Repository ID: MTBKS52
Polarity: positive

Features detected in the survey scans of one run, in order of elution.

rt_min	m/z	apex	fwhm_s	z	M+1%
14.21	285.905	7.1e0	4	-	-
14.22	100.010	2.2e1	5	-	-
14.22	546.488	1.0e1	7	-	-
14.22	663.474	9.1e0	4	-	-
14.23	141.982	4.8e1	4	-	-
14.23	223.996	2.6e1	5	-	-
14.23	101.965	8.1e0	6	-	-
14.24	531.403	3.3e1	3	-	-
14.24	138.983	1.2e1	5	-	-
14.25	145.953	2.6e1	4	-	-
14.26	113.016	4.1e1	21	-	-
14.26	186.981	3.9e1	11	-	-
14.26	141.956	3.2e1	7	-	-
14.26	117.961	2.0e1	7	-	-
14.26	733.464	1.2e1	8	-	-
14.26	185.980	1.0e1	4	-	-
14.27	188.980	8.1e0	4	-	-
14.27	113.963	2.0e1	7	-	-
14.28	112.519	3.3e1	4	-	-
14.28	526.428	1.3e1	3	-	-
14.29	615.424	8.1e0	5	-	-
14.30	245.880	2.6e1	17	-	-
14.31	115.967	3.0e1	5	-	-
14.31	114.015	1.4e1	8	-	-
14.32	534.497	1.0e1	5	-	-
14.32	470.482	8.1e0	4	-	-
14.32	128.948	8.1e0	5	-	-
14.32	578.571	1.7e1	3	-	-
14.32	138.972	1.5e1	5	-	-
14.32	576.551	1.0e1	4	-	-
14.32	494.463	1.0e1	6	-	-
14.33	536.518	9.1e0	2	-	-
14.34	101.508	1.6e1	19	-	-
14.34	592.576	1.2e1	2	-	-
14.34	552.526	7.1e0	3	-	-
14.35	101.966	1.3e1	3	-	-
14.35	479.444	7.1e0	5	-	-
14.36	445.298	1.2e1	3	-	-
14.37	140.961	1.3e1	6	-	-
14.37	291.896	9.1e0	10	-	-
14.38	454.450	1.0e1	4	-	-
14.38	244.878	9.1e0	5	-	-
14.38	224.985	7.1e0	5	-	-
14.38	163.988	7.1e0	7	-	-
14.38	707.496	7.1e0	4	-	-
14.39	562.528	7.1e0	5	-	-
14.40	256.918	1.7e1	6	-	-
14.40	534.507	1.3e1	7	-	-
14.40	538.533	1.1e1	4	-	-
14.40	606.577	9.1e0	6	-	-
14.41	158.966	1.9e1	6	-	-
14.41	618.586	1.5e1	5	-	-
14.42	313.900	1.8e1	5	-	-
14.42	399.308	1.3e1	4	-	-
14.43	394.359	1.1e1	6	-	-
14.43	498.500	1.1e1	3	-	-
14.43	607.615	8.1e0	5	-	-
14.43	492.467	1.7e1	4	-	-
14.44	630.588	1.1e1	3	-	-
14.44	114.016	1.1e1	13	-	-
14.45	182.964	4.1e1	9	-	-
14.46	241.890	2.8e1	3	-	-
14.47	520.486	1.2e1	4	-	-
14.47	624.644	1.2e1	3	-	-
14.48	117.958	1.8e1	3	-	-
14.48	620.596	1.4e1	6	-	-
14.48	378.360	1.3e1	3	-	-
14.48	540.564	1.2e1	4	-	-
14.48	566.569	1.2e1	6	-	-
14.49	576.551	9.1e0	3	-	-
14.51	101.009	1.6e1	9	-	-
14.51	604.573	1.3e1	11	-	-
14.51	369.178	1.0e1	4	-	-
14.51	140.955	9.7e0	4	-	-
14.52	592.582	2.5e1	6	-	-
14.52	608.617	1.5e1	4	-	-
14.52	662.655	9.1e0	5	-	-
14.52	336.317	7.1e0	5	-	-
14.53	313.904	9.1e0	7	-	-
14.53	109.523	7.1e0	4	-	-
14.56	115.965	3.5e1	21	-	-
14.56	145.956	3.1e1	12	-	-
14.56	284.913	3.0e1	6	-	-
14.56	648.636	1.3e1	11	-	-
14.56	534.508	1.0e1	4	-	-
14.56	687.114	9.1e0	3	-	-
14.56	670.615	7.1e0	5	-	-
14.57	113.965	1.6e1	6	-	-
14.57	618.600	9.1e0	5	-	-
14.57	632.585	8.5e0	3	-	-
14.58	117.961	1.2e1	5	-	-
14.58	581.579	7.7e0	5	-	-
14.59	138.975	1.3e1	6	-	-
14.59	100.956	8.1e0	4	-	-
14.60	538.536	1.4e1	7	-	-
14.60	537.503	1.3e1	5	-	-
14.60	640.117	1.3e1	4	-	-
14.60	271.096	3.5e1	6	-	-
14.60	566.567	1.9e1	4	-	-
14.61	101.068	3.1e1	4	-	-
